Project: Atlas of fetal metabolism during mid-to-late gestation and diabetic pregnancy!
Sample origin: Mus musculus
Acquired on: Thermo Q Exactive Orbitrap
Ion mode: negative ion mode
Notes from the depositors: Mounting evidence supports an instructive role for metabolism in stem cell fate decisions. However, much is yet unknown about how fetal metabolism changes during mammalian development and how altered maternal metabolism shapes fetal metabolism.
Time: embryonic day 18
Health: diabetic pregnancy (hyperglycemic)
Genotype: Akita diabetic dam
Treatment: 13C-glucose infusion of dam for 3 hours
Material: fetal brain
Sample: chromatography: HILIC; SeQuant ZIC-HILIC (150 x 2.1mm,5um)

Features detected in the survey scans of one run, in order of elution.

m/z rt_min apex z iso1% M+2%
316.033 5.26 1.7e4 - - -
129.999 5.26 1.6e4 - - -
125.989 5.26 1.6e4 - - -
199.007 5.31 1.6e5 - - -
389.084 5.31 1.1e5 - - -
315.002 5.31 9.7e4 - - -
373.053 5.31 9.6e4 - - -
425.109 5.31 8.8e4 - - -
199.109 5.31 7.9e4 - - -
337.080 5.31 7.3e4 - - -
403.111 5.31 7.1e4 - - -
422.143 5.31 5.4e4 - - -
336.086 5.31 5.1e4 - - -
325.035 5.31 4.7e4 - - -
180.032 5.31 3.8e4 - - -
346.080 5.31 2.7e4 - - -
347.017 5.31 2.7e4 - - -
210.080 5.31 2.1e4 - - -
193.036 5.31 2.0e4 - - -
446.167 5.31 1.7e4 - - -
390.080 5.36 1.9e5 - - -
303.011 5.36 1.8e5 - - -
99.007 5.36 1.4e5 - - -
380.988 5.36 8.7e4 - - -
259.129 5.36 6.9e4 - - -
442.122 5.36 6.7e4 1 32 -
407.068 5.36 4.8e4 - - -
302.014 5.36 4.7e4 - - -
621.109 5.36 3.5e4 - - -
293.114 5.36 2.9e4 - - -
409.074 5.36 2.9e4 - - -
437.038 5.36 2.7e4 - - -
381.067 5.36 2.5e4 - - -
379.992 5.36 2.3e4 - - -
78.957 5.36 2.3e4 - - -
429.049 5.36 2.2e4 - - -
392.078 5.36 2.1e4 - - -
239.017 5.36 1.7e4 - - -
168.057 5.36 1.7e4 - - -
421.064 5.41 2.3e5 1 13 -
199.068 5.41 1.5e5 - - -
163.060 5.41 1.0e5 - - -
110.035 5.41 6.4e4 - - -
225.033 5.41 6.0e4 - - -
80.973 5.41 5.7e4 - - -
265.009 5.41 5.5e4 - - -
199.049 5.41 5.0e4 - - -
450.979 5.41 4.5e4 - - -
399.050 5.41 3.9e4 - - -
393.116 5.41 3.6e4 - - -
236.993 5.41 3.4e4 - - -
610.169 5.41 3.0e4 - - -
261.012 5.41 2.7e4 - - -
632.150 5.41 2.5e4 - - -
137.026 5.41 2.5e4 - - -
443.046 5.41 2.4e4 - - -
297.014 5.41 2.4e4 - - -
254.995 5.41 2.2e4 - - -
243.075 5.41 2.1e4 - - -
379.015 5.41 2.1e4 - - -
199.022 5.41 2.0e4 - - -
224.037 5.41 1.6e4 - - -
127.075 5.41 1.6e4 - - -
503.055 5.41 1.6e4 - - -
174.954 5.41 1.4e4 - - -
192.032 5.46 1.9e5 - - -
146.081 5.46 1.7e5 - - -
199.112 5.46 1.4e5 - - -
191.088 5.46 1.3e5 - - -
183.030 5.46 1.0e5 - - -
420.127 5.46 9.3e4 1 19 -
129.057 5.46 6.7e4 - - -
373.101 5.46 4.8e4 - - -
129.022 5.46 4.0e4 - - -
190.984 5.46 3.6e4 - - -
369.060 5.46 2.8e4 - - -
157.024 5.46 2.5e4 - - -
193.071 5.46 2.4e4 - - -
411.030 5.46 1.9e4 - - -
464.104 5.46 1.7e4 - - -
324.992 5.46 1.5e4 - - -
191.010 5.51 1.2e5 - - -
191.091 5.51 8.4e4 - - -
116.056 5.51 8.2e4 - - -
182.955 5.51 8.0e4 - - -
391.032 5.51 7.9e4 - - -
148.062 5.51 6.5e4 - - -
116.074 5.51 4.9e4 - - -
264.060 5.51 4.3e4 - - -
159.028 5.51 3.7e4 - - -
413.046 5.51 3.5e4 - - -
382.062 5.51 3.1e4 - - -
402.106 5.51 3.1e4 - - -
453.165 5.51 2.5e4 - - -
450.947 5.51 2.4e4 - - -
395.035 5.51 1.9e4 - - -
390.036 5.51 1.7e4 - - -
514.098 5.51 1.7e4 - - -
382.034 5.51 1.5e4 - - -
116.037 5.57 1.2e5 - - -
182.897 5.57 1.1e5 - - -
435.088 5.57 1.1e5 - - -
171.065 5.57 1.1e5 - - -
115.002 5.57 8.3e4 - - -
116.083 5.57 6.3e4 - - -
116.066 5.57 5.8e4 - - -
433.122 5.57 4.9e4 - - -
213.001 5.57 4.3e4 - - -
277.024 5.57 4.0e4 - - -
388.080 5.57 3.6e4 - - -
261.005 5.57 3.5e4 - - -
94.969 5.57 3.3e4 - - -
171.040 5.57 3.0e4 - - -
94.955 5.57 2.9e4 - - -
217.015 5.57 2.9e4 - - -
465.088 5.57 2.4e4 - - -
280.104 5.57 2.3e4 - - -
384.060 5.57 2.2e4 - - -
160.024 5.57 1.5e4 - - -
191.048 5.62 1.5e5 - - -
187.096 5.62 8.5e4 - - -
129.033 5.62 7.8e4 - - -
371.974 5.62 7.0e4 - - -
125.034 5.62 5.7e4 - - -
236.059 5.62 4.6e4 - - -
364.984 5.62 4.3e4 - - -
81.044 5.62 4.1e4 - - -
191.054 5.62 3.9e4 - - -
365.083 5.62 3.8e4 - - -
191.030 5.62 3.6e4 - - -
191.001 5.62 3.5e4 - - -
191.004 5.62 3.0e4 - - -
182.947 5.62 2.5e4 - - -
308.098 5.62 2.3e4 - - -
186.061 5.62 2.0e4 - - -
325.089 5.62 1.9e4 - - -
228.098 5.62 1.8e4 - - -
166.956 5.62 1.7e4 - - -
127.039 5.62 1.3e4 - - -
343.052 5.67 2.0e5 1 12 -
190.991 5.67 1.4e5 - - -
116.057 5.67 1.1e5 - - -
150.041 5.67 8.0e4 - - -
116.103 5.67 7.6e4 - - -
412.109 5.67 5.2e4 - - -
265.044 5.67 4.7e4 - - -
295.995 5.67 3.9e4 - - -
279.098 5.67 3.5e4 - - -
362.113 5.67 3.5e4 - - -
168.063 5.67 3.4e4 - - -
94.992 5.67 3.4e4 - - -
184.934 5.67 3.0e4 - - -
129.037 5.67 2.8e4 - - -
250.072 5.67 2.7e4 - - -
166.030 5.67 2.4e4 - - -
454.149 5.67 2.3e4 - - -
150.975 5.67 2.2e4 - - -
190.981 5.67 2.2e4 - - -
305.029 5.67 2.1e4 - - -
417.078 5.67 1.9e4 - - -
344.066 5.67 1.6e4 - - -
233.077 5.72 1.2e5 - - -
182.937 5.72 1.1e5 - - -
129.002 5.72 7.6e4 - - -
376.117 5.72 6.6e4 - - -
191.038 5.72 3.7e4 - - -
303.059 5.72 3.6e4 - - -
395.095 5.72 3.5e4 - - -
433.193 5.72 3.2e4 - - -
221.059 5.72 2.4e4 - - -
182.980 5.72 2.4e4 - - -
166.061 5.72 1.7e4 - - -
134.960 5.72 1.7e4 - - -
194.990 5.72 1.6e4 - - -
122.974 5.77 6.7e4 - - -
165.076 5.77 6.0e4 - - -
143.045 5.77 5.1e4 - - -
192.087 5.77 3.7e4 - - -
129.013 5.77 3.4e4 - - -
151.006 5.77 3.2e4 - - -
214.021 5.77 3.2e4 - - -
325.042 5.77 3.1e4 - - -
252.046 5.77 2.3e4 - - -
151.019 5.77 2.2e4 - - -
283.078 5.77 2.1e4 - - -
400.091 5.77 2.1e4 - - -
377.141 5.77 2.1e4 - - -
384.096 5.77 1.9e4 - - -
116.053 5.77 1.9e4 - - -
361.063 5.77 1.9e4 - - -
784.149 5.82 1.1e5 1 28 -
365.035 5.82 1.0e5 - - -
225.054 5.82 6.7e4 - - -
175.071 5.82 5.7e4 - - -
302.135 5.82 5.2e4 - - -
114.024 5.82 5.0e4 - - -
391.570 5.82 3.6e4 - - -
152.022 5.82 3.6e4 - - -
134.972 5.82 3.4e4 - - -
345.022 5.82 3.0e4 - - -
151.074 5.82 2.8e4 - - -
455.096 5.82 2.8e4 - - -
95.004 5.82 2.7e4 - - -
298.913 5.82 2.5e4 - - -
166.077 5.82 2.5e4 - - -
208.069 5.82 2.1e4 - - -
389.157 5.82 1.8e4 - - -
220.936 5.82 1.7e4 - - -
194.939 5.82 1.6e4 - - -
293.997 5.88 2.2e5 - - -
114.068 5.88 1.6e5 - - -
105.018 5.88 1.5e5 - - -
171.076 5.88 7.0e4 - - -
151.045 5.88 3.9e4 - - -
154.047 5.88 3.9e4 - - -
360.104 5.88 3.7e4 - - -
184.988 5.88 3.5e4 - - -
173.956 5.88 3.5e4 - - -
232.064 5.88 3.4e4 - - -
172.045 5.88 3.3e4 - - -
94.989 5.88 3.1e4 - - -
342.042 5.88 2.9e4 - - -
174.954 5.88 2.2e4 - - -
288.021 5.88 2.2e4 - - -
250.986 5.88 1.7e4 - - -
149.044 5.93 2.5e5 - - -
170.996 5.93 2.2e5 - - -
226.996 5.93 2.0e5 - - -
187.108 5.93 1.3e5 - - -
115.002 5.93 8.3e4 - - -
140.070 5.93 7.5e4 - - -
228.993 5.93 6.7e4 - - -
413.135 5.93 6.2e4 - - -
390.981 5.93 5.4e4 - - -
154.946 5.93 5.2e4 - - -
306.083 5.93 4.5e4 - - -
116.927 5.93 4.5e4 - - -
140.985 5.93 4.4e4 - - -
194.905 5.93 4.1e4 - - -
406.902 5.93 4.1e4 - - -
115.052 5.93 3.6e4 - - -
160.006 5.93 3.4e4 - - -
352.034 5.93 3.4e4 - - -
313.004 5.93 2.9e4 - - -
240.054 5.93 2.8e4 - - -
201.076 5.93 2.8e4 - - -
288.072 5.93 2.6e4 - - -
226.012 5.93 2.6e4 - - -
188.023 5.93 2.5e4 - - -
377.156 5.93 2.3e4 - - -
208.934 5.93 1.8e4 - - -
185.044 5.93 1.7e4 - - -
130.041 5.93 1.6e4 - - -
273.109 5.93 1.5e4 - - -
199.097 5.93 1.4e4 - - -
114.041 5.98 1.7e5 - - -
88.039 5.98 1.6e5 - - -
114.022 5.98 1.3e5 - - -
381.030 5.98 1.3e5 1 12 -
114.059 5.98 8.6e4 - - -
405.104 5.98 8.6e4 - - -
177.039 5.98 8.4e4 - - -
594.209 5.98 8.2e4 - - -
138.022 5.98 8.0e4 - - -
254.033 5.98 7.2e4 - - -
242.040 5.98 6.4e4 - - -
305.062 5.98 5.7e4 - - -
336.898 5.98 5.0e4 - - -
180.128 5.98 4.5e4 - - -
218.022 5.98 4.4e4 - - -
205.082 5.98 4.3e4 - - -
317.111 5.98 4.0e4 - - -
117.066 5.98 3.8e4 - - -
114.038 5.98 3.7e4 - - -
215.092 5.98 3.4e4 - - -
166.017 5.98 3.0e4 - - -
114.060 5.98 2.9e4 - - -
246.109 5.98 2.4e4 - - -
162.040 5.98 2.4e4 - - -
235.953 5.98 2.4e4 - - -
300.025 5.98 2.3e4 - - -
370.044 5.98 2.3e4 - - -
114.061 5.98 2.2e4 - - -
329.124 5.98 2.1e4 - - -
278.081 5.98 2.0e4 - - -
341.071 5.98 2.0e4 - - -
249.007 5.98 2.0e4 - - -
257.924 5.98 1.8e4 - - -
178.017 5.98 1.7e4 - - -
112.039 5.98 1.6e4 - - -
131.045 6.03 2.1e5 - - -
282.084 6.03 2.1e5 1 13 -
270.065 6.03 2.0e5 - - -
222.043 6.03 1.5e5 1 15 -
361.140 6.03 1.4e5 - - -
399.096 6.03 1.3e5 - - -
226.038 6.03 1.3e5 - - -
182.996 6.03 8.6e4 - - -
180.038 6.03 8.5e4 - - -
114.069 6.03 8.2e4 - - -
145.060 6.03 7.4e4 - - -
333.012 6.03 7.1e4 - - -
216.087 6.03 6.9e4 - - -
212.022 6.03 6.8e4 - - -
312.119 6.03 6.2e4 - - -
217.118 6.03 6.0e4 - - -
332.135 6.03 5.7e4 - - -
135.010 6.03 5.4e4 - - -
586.178 6.03 5.4e4 - - -
196.028 6.03 5.2e4 - - -
429.150 6.03 5.2e4 - - -
180.073 6.03 5.0e4 - - -
163.039 6.03 4.9e4 - - -
255.034 6.03 4.0e4 - - -
189.075 6.03 4.0e4 - - -
114.049 6.03 3.6e4 - - -
347.025 6.03 3.6e4 - - -
114.058 6.03 3.5e4 - - -
114.071 6.03 3.5e4 - - -
305.011 6.03 3.5e4 - - -
414.070 6.03 3.4e4 - - -
401.156 6.03 3.4e4 - - -
220.082 6.03 2.9e4 - - -
276.054 6.03 2.3e4 - - -
323.072 6.03 2.3e4 - - -
105.054 6.03 2.3e4 - - -
223.072 6.03 2.2e4 - - -
334.102 6.03 2.2e4 - - -
127.998 6.03 2.1e4 - - -
244.118 6.03 2.0e4 - - -
118.021 6.03 2.0e4 - - -
421.077 6.03 1.9e4 - - -
354.082 6.09 2.1e5 1 21 -
334.991 6.09 1.4e5 - - -
252.108 6.09 1.4e5 - - -
316.980 6.09 1.1e5 - - -
96.976 6.09 8.4e4 - - -
229.047 6.09 6.9e4 - - -
371.109 6.09 5.0e4 - - -
156.077 6.09 3.4e4 - - -
174.076 6.09 2.7e4 - - -
178.053 6.09 2.5e4 - - -
277.086 6.09 2.5e4 - - -
202.082 6.09 1.8e4 - - -
124.006 6.09 1.8e4 - - -
154.061 6.09 1.7e4 - - -
295.083 6.14 2.2e5 1 16 -
141.066 6.14 1.9e5 - - -
522.244 6.14 1.9e5 1 27 -
196.073 6.14 1.6e5 - - -
239.003 6.14 1.4e5 - - -
134.987 6.14 1.2e5 - - -
544.227 6.14 1.0e5 - - -
308.995 6.14 1.0e5 - - -
159.076 6.14 1.0e5 - - -
135.046 6.14 8.4e4 - - -
135.069 6.14 6.4e4 - - -
167.012 6.14 6.3e4 - - -
283.068 6.14 6.2e4 - - -
520.265 6.14 5.9e4 - - -
369.098 6.14 5.7e4 - - -
294.087 6.14 5.4e4 - - -
180.074 6.14 5.1e4 - - -
552.258 6.14 5.1e4 - - -
114.018 6.14 4.0e4 - - -
333.995 6.14 3.8e4 - - -
232.093 6.14 3.7e4 - - -
144.065 6.14 3.5e4 - - -
238.006 6.14 3.5e4 - - -
241.093 6.14 3.4e4 - - -
201.087 6.14 3.3e4 - - -
304.080 6.14 2.9e4 - - -
315.984 6.14 2.8e4 - - -
361.124 6.14 2.5e4 - - -
152.533 6.14 2.5e4 - - -
236.024 6.14 2.3e4 - - -
320.062 6.14 2.0e4 - - -
240.143 6.14 1.6e4 - - -
502.276 6.19 1.0e5 - - -
339.192 6.19 9.9e4 - - -
363.153 6.19 8.7e4 - - -
326.072 6.19 7.4e4 - - -
290.088 6.19 6.9e4 - - -
279.052 6.19 6.3e4 - - -
135.033 6.19 6.1e4 - - -
120.065 6.19 3.9e4 - - -
524.258 6.19 3.7e4 - - -
324.057 6.19 3.7e4 - - -
135.050 6.19 3.2e4 - - -
356.119 6.19 3.1e4 - - -
378.105 6.19 3.1e4 - - -
338.003 6.19 3.0e4 - - -
331.070 6.19 2.9e4 - - -
152.034 6.19 2.7e4 - - -
184.951 6.19 2.6e4 - - -
271.068 6.19 2.6e4 - - -
241.217 6.19 1.6e4 - - -
86.023 6.19 1.6e4 - - -
258.109 6.19 1.5e4 - - -
309.046 6.24 1.4e5 1 14 -
